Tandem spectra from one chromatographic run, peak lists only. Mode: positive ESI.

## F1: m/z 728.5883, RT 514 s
87.0478 | 20; 115.0779 | 20;
117.0916 | 17; 133.0874 | 32;
145.0863 | 19; 166.1339 | 23;
175.1382 | 18; 177.1153 | 24;
185.1149 | 23; 200.1255 | 26;
200.1536 | 22; 203.1259 | 22;
213.2670 | 17; 222.1446 | 22;
233.1903 | 18; 244.1696 | 27;
253.2874 | 19; 261.1747 | 19;
316.2010 | 24; 337.1055 | 100;
338.1106 | 20; 347.1818 | 19;
349.2776 | 19; 355.2619 | 18;
368.8550 | 18; 488.2527 | 17;
531.3430 | 17; 562.3683 | 17;
581.4395 | 17; 621.4325 | 25;
706.4915 | 22; 711.5516 | 30;
724.9818 | 18; 726.5401 | 20;
726.7277 | 19; 728.5932 | 98

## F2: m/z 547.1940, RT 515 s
123.1213 | 24; 133.0908 | 33;
139.0895 | 29; 151.0483 | 21;
166.0826 | 27; 218.0485 | 27;
232.1018 | 24; 233.0855 | 22;
233.1113 | 18; 235.0852 | 37;
261.2261 | 16; 295.9192 | 29;
296.2749 | 19; 298.3554 | 29;
309.1676 | 17; 314.8698 | 22;
318.9960 | 20; 322.0994 | 16;
327.2211 | 23; 334.8667 | 18;
337.1044 | 100; 338.1110 | 79;
338.1704 | 25; 339.1097 | 23;
339.7368 | 24; 347.8896 | 22;
365.1385 | 34; 390.7833 | 31;
395.1731 | 18; 456.2863 | 21;
466.9718 | 33; 485.4019 | 20;
529.1916 | 21; 544.1389 | 19;
544.3383 | 22; 545.3615 | 21

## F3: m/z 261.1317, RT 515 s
153.0902 | 12; 184.0994 | 20;
202.0479 | 14; 234.8993 | 21;
258.8860 | 14; 261.1336 | 100

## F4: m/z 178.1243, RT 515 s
91.0600 | 37; 121.9792 | 32;
135.9288 | 27; 178.1256 | 100

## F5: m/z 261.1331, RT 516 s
147.0801 | 24; 149.0563 | 22;
176.0149 | 23; 184.1006 | 41;
184.1260 | 18; 244.0902 | 23;
245.1784 | 20; 261.1299 | 100

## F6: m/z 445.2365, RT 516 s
99.9885 | 25; 122.9689 | 34;
132.1025 | 18; 140.0662 | 25;
146.0525 | 15; 200.8654 | 18;
209.1587 | 19; 234.0892 | 27;
244.8485 | 16; 248.0127 | 25;
251.1309 | 35; 259.0391 | 23;
279.2444 | 18; 303.1949 | 20;
305.1294 | 18; 333.1115 | 17;
337.1069 | 21; 339.2929 | 20;
343.0894 | 22; 358.1444 | 17;
363.2863 | 17; 369.3087 | 25;
388.2522 | 21; 389.1653 | 35;
390.1738 | 18; 392.0725 | 19;
399.2250 | 18; 400.3777 | 17;
411.2412 | 18; 418.3583 | 28;
424.1025 | 20; 427.1372 | 19;
442.3349 | 31; 443.3352 | 100;
443.3848 | 19; 445.2375 | 83

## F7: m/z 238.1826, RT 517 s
85.1020 | 33; 95.0519 | 37;
100.0780 | 34; 121.9680 | 33;
122.0602 | 11; 163.0732 | 29;
191.0629 | 26; 220.1489 | 25;
221.1084 | 37; 238.1840 | 100

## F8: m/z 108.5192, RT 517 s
108.0870 | 100

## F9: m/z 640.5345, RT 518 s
87.0440 | 30; 95.0830 | 26;
99.1198 | 33; 108.0870 | 34;
117.0872 | 35; 132.1018 | 38;
155.1159 | 25; 183.2182 | 25;
225.1526 | 28; 227.0805 | 24;
233.0806 | 31; 239.1435 | 34;
270.7009 | 39; 277.1590 | 24;
278.0598 | 30; 305.1329 | 28;
322.2094 | 31; 326.9977 | 29;
327.1522 | 26; 337.1033 | 40;
341.2988 | 28; 343.2810 | 30;
356.1610 | 30; 366.1487 | 28;
423.3620 | 33; 448.3083 | 26;
509.5311 | 39; 513.2531 | 31;
552.0398 | 37; 558.6682 | 29;
600.9982 | 37; 623.5078 | 41;
629.9437 | 25; 637.9174 | 32;
638.4337 | 39; 640.5369 | 100

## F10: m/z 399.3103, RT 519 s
134.1177 | 6; 188.9122 | 8;
190.9009 | 7; 202.9699 | 8;
226.0096 | 9; 230.9794 | 2;
233.0845 | 9; 301.2980 | 5;
303.9468 | 4; 334.8227 | 5;
337.1065 | 7; 338.1043 | 9;
339.1174 | 9; 339.3628 | 7;
356.8443 | 5; 357.1523 | 7;
359.1461 | 7; 363.2981 | 4;
365.2481 | 4; 381.2693 | 4;
382.2675 | 2; 386.2068 | 3;
397.2775 | 8; 397.3292 | 5;
397.4344 | 6; 399.3099 | 100

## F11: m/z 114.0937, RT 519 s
96.0839 | 15; 114.0921 | 100

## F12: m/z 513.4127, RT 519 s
99.1179 | 6; 100.8571 | 5;
115.9672 | 7; 173.0790 | 12;
177.1120 | 10; 203.0577 | 9;
233.0777 | 9; 283.1747 | 7;
294.6994 | 8; 297.2163 | 9;
315.1129 | 8; 337.1072 | 6;
344.7708 | 10; 345.2212 | 6;
347.0296 | 6; 359.0594 | 6;
359.9640 | 4; 364.2459 | 4;
366.1414 | 4; 367.1386 | 6;
369.1219 | 6; 373.1543 | 6;
382.3335 | 8; 394.9633 | 9;
419.3269 | 6; 468.7901 | 6;
469.3369 | 4; 470.8885 | 6;
489.8083 | 7; 493.4189 | 9;
496.9389 | 8; 497.1694 | 10;
510.3664 | 12; 510.8470 | 10;
511.0357 | 5; 513.4133 | 100

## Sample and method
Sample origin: Homo sapiens
Instrument: maXis
Preparation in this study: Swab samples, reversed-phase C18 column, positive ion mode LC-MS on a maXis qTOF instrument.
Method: C18 column, positive mode, maXis
Material: swab, eye
Title: Surferbiome Morocco
Accession: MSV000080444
